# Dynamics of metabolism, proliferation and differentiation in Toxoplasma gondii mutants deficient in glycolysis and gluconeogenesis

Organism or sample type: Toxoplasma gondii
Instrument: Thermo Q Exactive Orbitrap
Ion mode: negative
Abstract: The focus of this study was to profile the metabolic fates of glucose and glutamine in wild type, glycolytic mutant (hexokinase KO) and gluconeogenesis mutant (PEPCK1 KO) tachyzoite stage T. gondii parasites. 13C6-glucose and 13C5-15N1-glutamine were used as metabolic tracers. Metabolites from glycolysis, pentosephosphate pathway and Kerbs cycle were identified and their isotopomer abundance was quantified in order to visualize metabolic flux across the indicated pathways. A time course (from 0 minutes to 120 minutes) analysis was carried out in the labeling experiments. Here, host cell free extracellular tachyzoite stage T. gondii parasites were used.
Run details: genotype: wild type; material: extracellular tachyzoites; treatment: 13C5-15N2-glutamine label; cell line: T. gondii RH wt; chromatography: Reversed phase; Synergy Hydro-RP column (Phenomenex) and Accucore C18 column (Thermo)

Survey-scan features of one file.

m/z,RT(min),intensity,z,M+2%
240.982,1.82,1.7e5,-,-
177.987,1.82,1.7e5,-,-
402.172,1.82,1.4e5,-,-
274.906,1.82,1.3e5,-,-
280.102,1.82,3.6e5,-,-
415.184,1.82,3.4e5,-,-
211.002,1.82,2.9e5,-,-
196.959,1.82,2.8e5,-,-
103.021,1.82,2.3e5,-,-
389.169,1.82,2.1e5,-,-
403.184,1.82,1.8e5,-,-
361.047,1.82,1.7e5,-,-
365.136,1.82,1.4e5,-,-
415.048,1.82,1.4e5,-,-
268.961,1.82,1.4e5,-,-
265.083,1.83,3.5e5,-,-
374.157,1.83,3.1e5,-,-
479.183,1.83,3.1e5,-,-
213.088,1.83,2.7e5,-,-
261.042,1.83,2.5e5,-,-
342.131,1.83,2.5e5,-,-
372.095,1.83,2.1e5,-,-
355.163,1.83,1.9e5,-,-
290.082,1.83,1.7e5,-,-
143.014,1.83,1.3e5,-,-
316.891,1.83,1.2e5,-,-
303.088,1.83,3.6e5,-,-
628.057,1.83,3.4e5,-,-
235.072,1.83,2.4e5,-,-
377.100,1.83,1.9e5,-,-
316.152,1.83,1.9e5,-,-
257.115,1.83,1.8e5,-,-
271.083,1.83,1.4e5,-,-
371.074,1.84,1.6e5,-,-
285.044,1.84,1.6e5,-,-
308.162,1.84,1.4e5,-,-
523.206,1.84,1.3e5,-,-
354.126,1.84,1.2e5,-,-
336.018,1.84,1.1e5,-,-
145.050,1.84,1.8e5,-,-
212.020,1.84,5.9e4,-,-
286.091,1.85,1.9e5,-,-
488.895,1.85,1.6e5,-,-
358.054,1.85,1.3e5,-,-
131.082,1.85,1.3e5,-,-
604.813,1.85,1.1e5,-,-
332.097,1.85,1.0e5,-,-
263.071,1.85,8.1e4,-,-
437.215,1.85,2.1e5,-,-
340.143,1.85,2.0e5,-,-
530.880,1.85,1.8e5,-,-
150.946,1.85,1.4e5,-,-
385.173,1.85,1.3e5,-,-
463.188,1.85,1.2e5,-,-
148.006,1.85,1.2e5,-,-
297.981,1.85,8.9e4,-,-
327.983,1.86,1.5e5,-,-
499.013,1.86,1.2e5,-,-
357.947,1.86,1.2e5,-,-
478.185,1.86,1.2e5,-,-
243.062,1.86,1.1e5,-,-
472.110,1.86,1.1e5,-,-
293.076,1.86,1.8e5,-,-
368.123,1.86,1.5e5,-,-
281.036,1.86,1.4e5,-,-
586.842,1.86,1.3e5,-,-
187.990,1.86,1.3e5,-,-
329.155,1.86,1.3e5,-,-
352.784,1.86,1.2e5,-,-
116.071,1.86,1.2e5,-,-
327.109,1.87,1.6e5,-,-
216.937,1.87,1.5e5,-,-
446.999,1.87,1.2e5,-,-
146.081,1.87,1.9e5,-,-
334.021,1.87,1.8e5,-,-
299.988,1.87,1.7e5,-,-
278.058,1.87,1.6e5,-,-
436.983,1.87,1.3e5,-,-
423.847,1.87,1.2e5,-,-
720.062,1.87,1.1e5,-,-
307.075,1.87,1.1e5,-,-
302.836,1.87,1.1e5,-,-
151.025,1.87,1.1e5,-,-
186.038,1.87,1.1e5,-,-
438.968,1.87,1.1e5,-,-
255.083,1.87,3.2e5,-,-
373.173,1.87,1.6e5,-,-
356.147,1.87,1.4e5,-,-
181.071,1.87,1.4e5,-,-
257.080,1.87,1.3e5,-,-
538.912,1.87,1.2e5,-,-
318.062,1.87,1.2e5,-,-
292.807,1.87,1.2e5,-,-
490.981,1.87,1.0e5,-,-
288.770,1.87,9.5e4,-,-
386.716,1.87,9.3e4,-,-
261.992,1.87,9.0e4,-,-
244.888,1.87,8.5e4,-,-
504.189,1.88,1.8e5,-,-
172.941,1.88,1.4e5,-,-
346.818,1.88,1.1e5,-,-
436.970,1.88,1.1e5,-,-
226.983,1.88,1.0e5,-,-
240.982,1.88,9.1e4,-,-
332.110,1.88,9.1e4,-,-
364.041,1.88,1.4e5,-,-
337.975,1.88,1.0e5,-,-
238.931,1.89,3.4e5,-,-
227.140,1.89,2.7e5,-,-
230.900,1.89,1.9e5,-,-
269.974,1.89,1.6e5,-,-
324.763,1.89,1.4e5,-,-
488.985,1.89,1.4e5,-,-
367.881,1.89,1.3e5,-,-
231.003,1.89,1.3e5,-,-
303.139,1.89,1.1e5,-,-
346.007,1.89,1.1e5,-,-
546.854,1.89,1.0e5,-,-
332.799,1.89,9.3e4,-,-
542.860,1.89,9.2e4,-,-
431.026,1.89,2.7e5,-,-
245.114,1.89,2.2e5,-,-
671.049,1.89,1.6e5,-,-
205.001,1.89,1.3e5,-,-
686.016,1.89,1.3e5,-,-
352.113,1.89,1.1e5,-,-
356.847,1.89,1.1e5,-,-
346.776,1.89,9.8e4,-,-
170.901,1.89,9.4e4,-,-
536.915,1.89,8.3e4,-,-
294.815,1.90,1.6e5,-,-
277.119,1.90,1.3e5,-,-
530.927,1.90,1.2e5,-,-
454.086,1.90,1.2e5,-,-
504.958,1.90,1.1e5,-,-
321.077,1.90,9.8e4,-,-
226.005,1.90,9.3e4,-,-
474.918,1.90,8.7e4,-,-
414.999,1.90,2.2e5,-,-
526.886,1.90,1.7e5,-,-
288.048,1.90,1.5e5,-,-
307.931,1.90,1.4e5,-,-
556.135,1.90,1.3e5,-,-
157.011,1.90,1.1e5,-,-
304.833,1.90,1.1e5,-,-
290.856,1.90,1.1e5,-,-
349.104,1.90,1.1e5,-,-
254.917,1.90,8.2e4,-,-
346.162,1.91,2.3e5,-,-
571.106,1.91,1.2e5,-,-
136.917,1.91,1.2e5,-,-
194.999,1.91,1.0e5,-,-
286.141,1.91,1.1e5,-,-
352.774,1.91,7.4e4,-,-
307.925,1.91,9.8e4,-,-
371.073,1.91,7.6e4,-,-
236.856,1.92,3.1e5,-,-
329.980,1.92,1.3e5,-,-
232.915,1.92,1.2e5,-,-
274.878,1.92,1.2e5,-,-
274.887,1.92,1.0e5,-,-
308.792,1.92,9.0e4,-,-
565.049,1.92,3.5e5,-,-
166.924,1.92,1.9e5,-,-
436.970,1.92,1.0e5,-,-
115.039,1.92,9.1e4,-,-
187.990,1.93,9.8e4,-,-
117.055,1.93,9.4e4,-,-
373.015,1.93,8.8e4,-,-
156.915,1.93,2.8e5,-,-
250.833,1.93,1.5e5,-,-
358.162,1.93,1.4e5,-,-
212.877,1.93,1.3e5,-,-
118.930,1.93,1.1e5,-,-
342.167,1.94,1.8e5,-,-
145.086,1.94,1.2e5,-,-
315.973,1.94,1.1e5,-,-
698.080,1.94,7.1e4,-,-
293.992,1.94,2.4e5,-,-
455.182,1.94,7.6e4,-,-
310.017,1.94,7.5e4,-,-
354.108,1.94,7.4e4,-,-
303.140,1.94,7.2e4,-,-
216.919,1.95,2.7e5,-,-
607.079,1.95,2.3e5,-,-
296.860,1.95,1.0e5,-,-
416.996,1.95,9.9e4,-,-
359.037,1.95,8.1e4,-,-
295.984,1.95,7.1e4,-,-
402.011,1.95,1.1e5,-,-
310.789,1.95,8.1e4,-,-
275.042,1.95,6.9e4,-,-
471.177,1.95,6.3e4,-,-
322.045,1.95,8.9e4,-,-
337.055,1.95,8.3e4,-,-
178.897,1.95,7.7e4,-,-
337.975,1.95,6.4e4,-,-
153.868,1.95,6.0e4,-,-
351.912,1.95,5.6e4,-,-
252.830,1.96,1.2e5,-,-
356.010,1.96,9.7e4,-,-
382.139,1.96,9.5e4,-,-
116.071,1.96,9.1e4,-,-
556.135,1.96,7.7e4,-,-
286.820,1.97,5.7e4,-,-
313.066,1.97,5.7e4,-,-
172.829,1.97,2.9e5,-,-
436.983,1.97,1.3e5,-,-
174.828,1.97,1.2e5,-,-
281.036,1.97,8.9e4,-,-
350.777,1.97,7.0e4,-,-
259.922,1.97,5.8e4,-,-
122.035,1.98,1.4e5,-,-
236.990,1.98,7.9e4,-,-
365.889,1.98,7.2e4,-,-
292.818,1.98,1.8e5,-,-
312.865,1.98,9.5e4,-,-
297.070,1.98,7.2e4,-,-
364.041,1.99,1.0e5,-,-
356.847,1.99,8.7e4,-,-
232.944,1.99,9.6e4,-,-
196.022,1.99,9.1e4,-,-
698.079,1.99,6.9e4,-,-
323.040,1.99,5.8e4,-,-
272.009,1.99,3.4e5,-,-
296.860,1.99,7.5e4,-,-
238.853,1.99,5.4e4,-,-
283.964,1.99,5.2e4,-,-
194.999,2.00,8.2e4,-,-
226.005,2.00,7.9e4,-,-
510.048,2.00,7.9e4,-,-
530.927,2.00,7.6e4,-,-
472.097,2.00,7.1e4,-,-
283.872,2.00,5.5e4,-,-
222.915,2.00,9.2e4,-,-
357.947,2.00,9.0e4,-,-
289.022,2.00,8.2e4,-,-
253.086,2.00,6.8e4,-,-
358.055,2.00,6.0e4,-,-
176.900,2.01,2.6e5,-,-
216.909,2.01,1.9e5,-,-
490.982,2.01,1.1e5,-,-
351.950,2.01,6.5e4,-,-
364.878,2.01,1.0e5,-,-
358.044,2.01,8.9e4,-,-
258.003,2.01,8.6e4,-,-
161.993,2.01,6.4e4,-,-
244.898,2.02,1.1e5,-,-
344.821,2.02,5.6e4,-,-
306.919,2.02,2.5e5,-,-
214.874,2.02,1.3e5,-,-
121.029,2.02,1.2e5,-,-
226.983,2.02,8.5e4,-,-
290.874,2.02,7.4e4,-,-
190.046,2.02,6.8e4,-,-
327.026,2.02,6.8e4,-,-
170.901,2.02,6.6e4,-,-
381.114,2.02,6.5e4,-,-
324.914,2.02,6.3e4,-,-
240.929,2.03,1.3e5,-,-
308.917,2.03,9.6e4,-,-
280.016,2.03,7.4e4,-,-
405.877,2.03,6.9e4,-,-
298.887,2.03,2.1e5,-,-
366.875,2.03,7.3e4,-,-
290.856,2.03,7.0e4,-,-
218.934,2.03,6.4e4,-,-
259.922,2.04,7.3e4,-,-
302.847,2.04,7.0e4,-,-
159.859,2.04,6.5e4,-,-
292.828,2.04,5.7e4,-,-
275.018,2.04,4.9e4,-,-
128.959,2.04,1.9e5,-,-
122.893,2.04,6.9e4,-,-
281.874,2.04,6.5e4,-,-
311.958,2.05,1.1e5,-,-
253.086,2.05,6.9e4,-,-
222.906,2.05,4.6e4,-,-
294.891,2.05,3.4e5,-,-
433.022,2.05,1.0e5,-,-
326.866,2.05,5.9e4,-,-
125.872,2.05,5.7e4,-,-
295.984,2.06,6.8e4,-,-
119.016,2.06,4.2e4,-,-
217.865,2.06,1.7e5,-,-
209.833,2.06,1.6e5,-,-
174.828,2.06,1.1e5,-,-
448.005,2.06,8.4e4,-,-
161.011,2.06,7.1e4,-,-
407.873,2.06,5.4e4,-,-
305.034,2.06,5.4e4,-,-
438.967,2.06,5.2e4,-,-
170.943,2.07,2.8e5,-,-
215.868,2.07,2.5e5,-,-
113.988,2.07,1.1e5,-,-
254.927,2.07,7.9e4,-,-
122.975,2.07,6.8e4,-,-
159.978,2.07,5.7e4,-,-
617.128,2.07,5.4e4,-,-
269.974,2.07,5.1e4,-,-
116.927,2.07,1.2e5,-,-
204.004,2.07,5.6e4,-,-
338.012,2.07,5.5e4,-,-
346.007,2.07,9.9e4,-,-
329.061,2.07,8.3e4,-,-
371.073,2.07,5.8e4,-,-
274.869,2.07,4.8e4,-,-
720.062,2.08,6.0e4,-,-
149.023,2.08,5.4e4,-,-
354.849,2.08,9.3e4,-,-
312.876,2.08,8.6e4,-,-
337.055,2.08,8.5e4,-,-
367.975,2.08,8.4e4,-,-
254.906,2.08,8.2e4,-,-
379.023,2.08,7.1e4,-,-
357.021,2.08,6.6e4,-,-
212.020,2.08,5.0e4,-,-
499.013,2.09,1.2e5,-,-
194.999,2.09,7.1e4,-,-
310.931,2.09,7.1e4,-,-
356.035,2.09,6.1e4,-,-
293.953,2.09,5.6e4,-,-
385.942,2.09,5.1e4,-,-
608.082,2.09,5.4e4,-,-
686.015,2.09,5.3e4,-,-
556.135,2.09,5.2e4,-,-
566.052,2.10,5.6e4,-,-
373.932,2.10,5.2e4,-,-
441.055,2.10,1.8e5,-,-
226.966,2.10,1.1e5,-,-
313.066,2.10,4.6e4,-,-
226.005,2.11,6.0e4,-,-
179.055,2.11,5.1e4,-,-
331.080,2.11,4.9e4,-,-
321.076,2.11,4.4e4,-,-
312.885,2.11,7.2e4,-,-
374.070,2.11,6.8e4,-,-
455.182,2.11,6.0e4,-,-
306.083,2.11,1.9e5,-,-
244.888,2.11,1.7e5,-,-
306.013,2.11,1.0e5,-,-
281.036,2.11,5.8e4,-,-
222.906,2.12,6.9e4,-,-
318.062,2.12,6.8e4,-,-
125.872,2.12,5.9e4,-,-
228.064,2.12,5.5e4,-,-
170.870,2.12,6.9e4,-,-
157.862,2.13,1.0e5,-,-
240.022,2.13,8.3e4,-,-
190.036,2.13,7.2e4,-,-
301.985,2.13,6.1e4,-,-
248.054,2.13,2.6e5,-,-
374.907,2.13,1.1e5,-,-
307.075,2.13,1.1e5,-,-
316.042,2.13,8.7e4,-,-
466.081,2.13,8.2e4,-,-
107.024,2.13,8.0e4,-,-
300.902,2.13,7.1e4,-,-
509.042,2.13,6.3e4,-,-
185.118,2.13,4.3e4,-,-
335.059,2.14,3.6e5,-,-
248.960,2.14,3.3e5,-,-
316.948,2.14,2.0e5,-,-
254.917,2.14,1.3e5,-,-
258.110,2.14,7.7e4,-,-
322.893,2.14,7.6e4,-,-
280.016,2.14,6.5e4,-,-
367.050,2.14,5.2e4,-,-
284.925,2.14,4.8e4,-,-
177.844,2.14,4.3e4,-,-
246.885,2.14,5.7e4,-,-
302.101,2.14,5.4e4,-,-
241.092,2.15,1.1e5,-,-
143.034,2.15,9.4e4,-,-
159.859,2.15,6.7e4,-,-
297.981,2.15,5.9e4,-,-
454.166,2.15,4.7e4,-,-
149.023,2.15,6.6e4,-,-
565.161,2.15,6.6e4,-,-
193.035,2.15,5.5e4,-,-
346.126,2.15,5.1e4,-,-
425.039,2.15,3.5e4,-,-
279.097,2.15,1.3e5,-,-
130.050,2.15,4.8e4,-,-
351.950,2.16,4.1e4,-,-
310.017,2.17,1.0e5,-,-
260.097,2.17,5.6e4,-,-
332.147,2.17,5.1e4,-,-
269.076,2.17,3.9e4,-,-
248.097,2.17,3.6e4,-,-
134.894,2.17,4.8e4,-,-
317.099,2.18,6.1e4,-,-
187.133,2.18,5.0e4,-,-
174.828,2.18,9.3e4,-,-
304.115,2.18,5.0e4,-,-
126.880,2.18,4.4e4,-,-
168.042,2.18,3.6e4,-,-
172.867,2.19,5.0e4,-,-
225.061,2.19,4.7e4,-,-
458.182,2.19,4.2e4,-,-
